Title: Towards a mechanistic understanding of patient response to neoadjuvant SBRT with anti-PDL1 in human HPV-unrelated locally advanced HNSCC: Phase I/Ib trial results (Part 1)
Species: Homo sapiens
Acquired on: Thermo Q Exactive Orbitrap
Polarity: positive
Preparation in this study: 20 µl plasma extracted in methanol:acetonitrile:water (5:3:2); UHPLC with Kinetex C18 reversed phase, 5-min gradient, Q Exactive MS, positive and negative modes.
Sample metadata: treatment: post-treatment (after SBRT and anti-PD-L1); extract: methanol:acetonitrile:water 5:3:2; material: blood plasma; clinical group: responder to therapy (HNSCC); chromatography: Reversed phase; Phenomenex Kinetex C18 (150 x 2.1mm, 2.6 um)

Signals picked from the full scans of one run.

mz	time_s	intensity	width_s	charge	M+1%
129.127	116	1.5e5	3	-	-
105.043	116	1.2e5	10	-	-
459.164	116	1.0e5	3	-	-
111.117	116	5.1e4	3	-	-
731.604	116	5.0e4	7	-	-
132.066	116	4.1e4	4	-	-
132.531	116	1.2e5	8	-	-
181.122	116	8.4e4	7	-	-
200.164	116	6.2e4	3	-	-
119.086	116	5.9e4	5	-	-
181.014	116	5.1e4	5	-	-
89.069	116	4.7e4	8	-	-
150.128	116	3.8e4	7	-	-
127.050	116	3.3e4	2	-	-
226.180	117	3.1e5	4	1	15
244.190	117	2.1e5	4	-	-
468.308	117	1.7e5	6	-	-
125.000	117	1.2e5	10	-	-
736.574	117	1.2e5	11	-	-
372.201	117	1.2e5	3	-	-
776.606	117	9.6e4	11	-	-
317.251	117	7.3e4	2	-	-
524.672	117	7.2e4	5	-	-
315.264	117	6.7e4	2	-	-
426.225	117	5.2e4	2	-	-
773.587	117	5.1e4	10	-	-
390.112	117	4.0e4	2	-	-
476.276	117	9.2e4	5	-	-
198.149	117	6.5e4	3	-	-
367.095	117	5.9e4	3	-	-
812.614	117	5.0e4	11	-	-
447.117	117	4.8e4	3	-	-
519.243	117	4.7e4	2	-	-
340.248	117	4.5e4	2	-	-
541.225	117	4.4e4	2	-	-
536.270	118	1.8e5	4	1	33
457.183	118	1.5e5	4	1	30
570.354	118	9.6e4	8	-	-
800.614	118	9.2e4	10	-	-
421.233	118	8.2e4	3	-	-
448.233	118	5.7e4	3	-	-
915.561	118	5.5e4	3	-	-
525.173	118	5.1e4	2	-	-
165.127	118	5.0e4	4	-	-
558.384	118	5.0e4	3	-	-
352.291	118	4.5e4	7	-	-
460.196	118	4.4e4	3	-	-
166.026	118	4.2e4	7	-	-
764.597	118	3.6e4	2	-	-
85.029	118	2.7e4	3	-	-
239.118	118	3.3e5	4	1	16
757.556	118	1.3e5	10	-	-
255.206	118	9.6e4	5	-	-
508.340	118	8.0e4	8	-	-
747.572	118	7.8e4	10	-	-
768.552	118	6.4e4	10	1	51
566.323	118	6.0e4	4	-	-
227.200	118	6.0e4	6	-	-
426.306	118	5.9e4	3	-	-
462.211	118	5.8e4	3	-	-
470.332	118	5.4e4	3	-	-
481.348	118	4.8e4	6	-	-
770.565	118	4.5e4	9	-	-
936.538	118	4.4e4	3	-	-
121.101	118	3.6e4	7	-	-
275.185	118	1.7e5	4	1	18
240.232	118	1.4e5	4	-	-
83.487	118	9.1e4	4	-	-
193.122	118	8.7e4	7	-	-
251.128	118	8.7e4	4	-	-
129.091	118	7.5e4	4	-	-
223.096	118	7.1e4	4	-	-
543.327	118	7.1e4	6	-	-
177.091	118	6.4e4	4	-	-
431.206	118	6.0e4	3	-	-
199.133	118	5.0e4	4	-	-
572.370	118	5.0e4	7	-	-
256.190	118	4.9e4	3	-	-
85.062	118	4.6e4	6	-	-
302.288	118	4.1e4	2	-	-
269.138	118	4.1e4	3	-	-
275.148	118	3.6e4	2	-	-
754.536	118	3.0e4	6	-	-
107.086	118	2.4e4	3	-	-
744.553	119	9.6e4	10	-	-
329.270	119	5.0e4	6	-	-
181.086	119	4.9e4	3	-	-
144.138	119	4.8e4	4	-	-
336.277	119	3.7e4	5	-	-
297.167	119	3.5e4	3	-	-
420.230	119	3.6e5	4	-	-
480.344	119	1.9e5	9	-	-
343.285	119	1.6e5	9	2	62
342.264	119	1.3e5	4	-	-
443.169	119	7.2e4	4	-	-
445.185	119	6.9e4	4	-	-
209.153	119	5.4e4	6	-	-
448.305	119	4.5e4	4	-	-
571.359	119	3.1e4	3	-	-
706.586	119	3.1e4	3	-	-
757.620	119	3.0e4	4	-	-
594.311	119	2.8e4	3	-	-
149.132	119	2.8e4	4	-	-
546.354	119	2.7e5	10	1	29
756.553	119	2.7e5	10	-	-
780.552	119	2.6e5	12	-	-
301.285	119	2.5e5	3	-	-
257.174	119	2.3e5	3	1	11
569.256	119	1.8e5	4	1	24
275.277	119	1.6e5	4	-	-
732.552	119	1.6e5	10	-	-
82.639	119	1.5e5	3	-	-
914.559	119	1.3e5	3	-	-
772.583	119	1.2e5	11	-	-
264.268	119	1.1e5	3	-	-
277.128	119	9.3e4	4	-	-
214.180	119	9.0e4	4	-	-
730.537	119	8.0e4	10	1	40
332.251	119	6.7e4	4	-	-
343.267	119	6.7e4	4	-	-
534.295	119	6.2e4	5	-	-
502.583	119	6.0e4	3	-	-
834.598	119	5.5e4	8	-	-
302.214	119	5.0e4	3	-	-
183.149	119	4.8e4	5	-	-
285.290	119	4.7e4	3	-	-
727.573	119	4.0e4	5	-	-
199.169	119	3.9e4	4	-	-
155.143	119	3.8e4	4	-	-
203.091	119	3.8e4	3	-	-
237.872	119	3.7e4	5	-	-
311.221	119	3.6e4	5	-	-
427.295	119	3.5e4	2	-	-
833.586	119	3.4e4	5	-	-
185.165	119	3.4e4	3	-	-
813.618	119	3.4e4	6	-	-
529.264	119	3.0e4	3	-	-
205.086	119	3.0e4	3	-	-
277.201	119	2.9e4	3	-	-
215.164	119	2.9e4	6	-	-
256.263	119	2.9e4	5	-	-
796.620	119	2.8e4	2	-	-
272.258	119	2.7e4	2	-	-
816.574	120	2.5e4	4	-	-
746.568	120	1.3e5	12	-	-
290.269	120	3.5e4	2	-	-
616.425	120	3.1e4	2	-	-
802.592	120	3.0e4	4	-	-
775.568	120	2.7e4	3	-	-
752.558	120	2.4e4	6	-	-
818.589	120	3.0e4	3	-	-
225.185	120	2.6e4	5	-	-
179.143	120	2.5e4	3	-	-
295.226	121	2.3e5	4	1	18
502.292	121	1.7e5	8	1	27
781.555	121	1.2e5	12	-	-
83.041	121	8.0e4	3	-	-
344.279	121	7.1e4	4	-	-
368.279	121	6.7e4	3	-	-
420.259	121	6.7e4	3	-	-
566.305	121	6.0e4	3	-	-
746.604	121	5.0e4	9	1	44
342.779	121	4.1e4	5	-	-
796.582	121	3.7e4	8	-	-
766.573	121	3.6e4	4	-	-
197.165	121	3.6e4	4	-	-
277.216	121	3.3e4	2	-	-
494.296	121	2.8e4	3	-	-
271.190	121	2.1e4	2	-	-
118.123	121	2.0e4	4	-	-
557.174	121	1.9e4	3	-	-
492.316	121	2.7e5	3	1	33
469.240	121	2.6e5	3	1	18
454.292	121	2.0e5	5	1	27
429.248	121	2.0e5	3	1	21
230.248	121	1.9e5	5	1	15
622.342	121	1.7e5	4	1	30
526.293	121	1.5e5	6	1	39
156.138	121	1.3e5	4	-	-
254.248	121	1.2e5	4	1	20
403.232	121	1.0e5	3	-	-
322.186	121	7.8e4	4	-	-
85.068	121	6.9e4	3	-	-
356.279	121	6.6e4	3	-	-
163.075	121	6.0e4	3	-	-
353.230	121	5.7e4	3	-	-
241.216	121	3.8e4	2	-	-
207.174	121	3.2e4	2	-	-
157.122	121	2.9e4	1	-	-
423.288	121	2.6e4	3	-	-
771.572	121	2.5e4	2	-	-
528.374	121	2.4e4	2	-	-
95.086	121	2.3e4	3	-	-
737.578	121	2.1e4	5	-	-
170.081	121	2.1e4	4	-	-
298.082	121	2.0e4	2	-	-
331.247	121	3.0e5	4	-	-
163.112	121	8.3e4	4	-	-
242.284	121	5.3e4	4	-	-
627.298	121	5.2e4	4	-	-
